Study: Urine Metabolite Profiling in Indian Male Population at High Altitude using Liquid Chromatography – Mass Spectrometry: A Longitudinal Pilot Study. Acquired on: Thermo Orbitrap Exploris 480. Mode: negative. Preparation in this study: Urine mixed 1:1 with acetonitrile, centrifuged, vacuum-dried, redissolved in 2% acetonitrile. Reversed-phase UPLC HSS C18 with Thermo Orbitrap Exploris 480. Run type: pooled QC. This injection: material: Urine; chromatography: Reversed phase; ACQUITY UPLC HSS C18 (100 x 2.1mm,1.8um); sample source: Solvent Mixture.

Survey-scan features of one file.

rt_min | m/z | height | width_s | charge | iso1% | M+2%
5.70 | 521.185 | 2.8e6 | 6 | - | - | -
5.70 | 205.107 | 2.4e6 | 4 | - | - | -
5.70 | 316.121 | 2.3e6 | 7 | - | - | -
5.70 | 252.087 | 2.3e6 | 7 | - | - | -
5.70 | 441.175 | 2.2e6 | 7 | - | - | -
5.72 | 506.122 | 9.9e6 | 5 | 1 | 27 | -
5.72 | 457.170 | 6.0e6 | 5 | 1 | 21 | -
5.72 | 590.154 | 5.3e6 | 5 | - | - | -
5.72 | 680.265 | 5.0e6 | 4 | - | - | -
5.72 | 220.061 | 4.7e6 | 6 | - | - | -
5.72 | 781.311 | 4.3e6 | 4 | 1 | 38 | -
5.72 | 325.139 | 3.7e6 | 5 | - | - | -
5.72 | 660.239 | 2.8e6 | 4 | - | - | -
5.72 | 665.173 | 2.6e6 | 6 | - | - | -
5.72 | 317.032 | 2.6e6 | 5 | - | - | -
5.72 | 487.228 | 2.6e6 | 5 | - | - | -
5.74 | 515.122 | 1.6e7 | 4 | 1 | 24 | -
5.74 | 605.234 | 1.6e7 | 4 | 1 | 33 | -
5.74 | 375.074 | 9.6e6 | 5 | - | - | -
5.74 | 255.086 | 9.1e6 | 5 | - | - | -
5.74 | 706.280 | 8.1e6 | 4 | 1 | 40 | -
5.74 | 242.012 | 6.6e6 | 5 | - | - | -
5.74 | 109.029 | 5.0e6 | 8 | - | - | -
5.74 | 218.045 | 4.7e6 | 4 | - | - | -
5.74 | 243.032 | 4.2e6 | 6 | - | - | -
5.74 | 491.211 | 3.7e6 | 7 | 1 | 27 | -
5.74 | 391.079 | 3.4e6 | 5 | - | - | -
5.74 | 807.326 | 3.0e6 | 7 | 1 | 42 | -
5.74 | 174.055 | 2.3e6 | 4 | - | - | -
5.74 | 554.133 | 2.3e6 | 4 | - | - | -
5.76 | 203.092 | 8.1e6 | 4 | - | - | -
5.76 | 383.043 | 7.9e6 | 6 | 1 | 18 | -
5.76 | 512.212 | 7.0e6 | 4 | - | - | -
5.76 | 328.102 | 6.4e6 | 4 | - | - | -
5.76 | 616.168 | 5.8e6 | 5 | 1 | 24 | -
5.76 | 345.118 | 4.3e6 | 6 | - | - | -
5.76 | 207.065 | 3.4e6 | 8 | - | - | -
5.76 | 270.007 | 2.7e6 | 6 | - | - | -
5.77 | 251.012 | 1.6e7 | 6 | 1 | 11 | -
5.77 | 206.045 | 1.3e7 | 5 | - | - | -
5.77 | 415.123 | 1.2e7 | 5 | 1 | 18 | -
5.77 | 399.164 | 9.9e6 | 6 | - | - | -
5.77 | 230.102 | 5.9e6 | 5 | - | - | -
5.77 | 213.997 | 5.4e6 | 8 | - | - | -
5.77 | 367.066 | 5.1e6 | 5 | - | - | -
5.77 | 337.092 | 4.5e6 | 4 | - | - | -
5.77 | 311.076 | 3.7e6 | 5 | - | - | -
5.77 | 331.102 | 3.5e6 | 5 | - | - | -
5.77 | 630.147 | 3.1e6 | 5 | - | - | -
5.77 | 135.008 | 3.1e6 | 7 | - | - | -
5.79 | 548.215 | 1.8e7 | 5 | 1 | 31 | -
5.79 | 369.081 | 1.6e7 | 9 | 1 | 18 | -
5.79 | 367.102 | 1.1e7 | 5 | 1 | 15 | -
5.79 | 230.012 | 1.0e7 | 5 | - | - | -
5.79 | 343.138 | 9.2e6 | 18 | 1 | 21 | -
5.79 | 213.076 | 8.9e6 | 8 | - | - | -
5.79 | 322.092 | 5.7e6 | 4 | - | - | -
5.79 | 164.071 | 5.3e6 | 5 | - | - | -
5.79 | 338.087 | 3.5e6 | 4 | - | - | -
5.79 | 289.164 | 2.8e6 | 6 | - | - | -
5.79 | 273.097 | 2.4e6 | 4 | - | - | -
5.81 | 278.106 | 1.2e7 | 4 | - | - | -
5.81 | 246.097 | 5.9e6 | 4 | - | - | -
5.81 | 572.142 | 5.6e6 | 5 | - | - | -
5.81 | 240.980 | 4.8e6 | 6 | - | - | -
5.81 | 318.064 | 4.4e6 | 4 | - | - | -
5.81 | 331.139 | 4.0e6 | 23 | - | - | -
5.81 | 228.087 | 3.3e6 | 5 | - | - | -
5.81 | 729.222 | 3.1e6 | 6 | - | - | -
5.81 | 216.123 | 2.5e6 | 6 | - | - | -
5.81 | 301.139 | 2.5e6 | 6 | - | - | -
5.81 | 418.152 | 2.4e6 | 5 | - | - | -
5.81 | 248.095 | 2.3e6 | 7 | - | - | -
5.82 | 603.275 | 1.1e7 | 4 | - | - | -
5.82 | 719.274 | 5.6e6 | 4 | - | - | -
5.82 | 635.163 | 5.3e6 | 4 | - | - | -
5.82 | 262.074 | 5.2e6 | 4 | - | - | -
5.82 | 325.092 | 4.7e6 | 5 | - | - | -
5.82 | 731.274 | 4.3e6 | 5 | - | - | -
5.82 | 415.159 | 3.8e6 | 9 | - | - | -
5.82 | 456.143 | 3.2e6 | 4 | - | - | -
5.82 | 623.163 | 3.0e6 | 4 | - | - | -
5.82 | 229.107 | 2.9e6 | 24 | - | - | -
5.82 | 617.188 | 2.8e6 | 4 | - | - | -
5.82 | 353.086 | 2.8e6 | 5 | - | - | -
5.82 | 584.142 | 2.7e6 | 7 | - | - | -
5.82 | 763.300 | 2.6e6 | 8 | - | - | -
5.82 | 279.017 | 2.3e6 | 5 | - | - | -
5.82 | 169.086 | 2.3e6 | 12 | - | - | -
5.84 | 227.996 | 1.9e7 | 6 | - | - | -
5.84 | 575.142 | 1.1e7 | 6 | 1 | 30 | -
5.84 | 385.112 | 7.8e6 | 4 | - | - | -
5.84 | 306.100 | 6.8e6 | 13 | - | - | -
5.84 | 123.045 | 6.3e6 | 12 | - | - | -
5.84 | 405.211 | 4.9e6 | 6 | - | - | -
5.84 | 239.059 | 2.9e6 | 7 | - | - | -
5.84 | 475.144 | 2.3e6 | 6 | - | - | -
5.86 | 369.118 | 1.1e7 | 4 | 1 | 13 | -
5.86 | 334.092 | 1.0e7 | 5 | 1 | 19 | -
5.86 | 299.076 | 8.3e6 | 10 | - | - | -
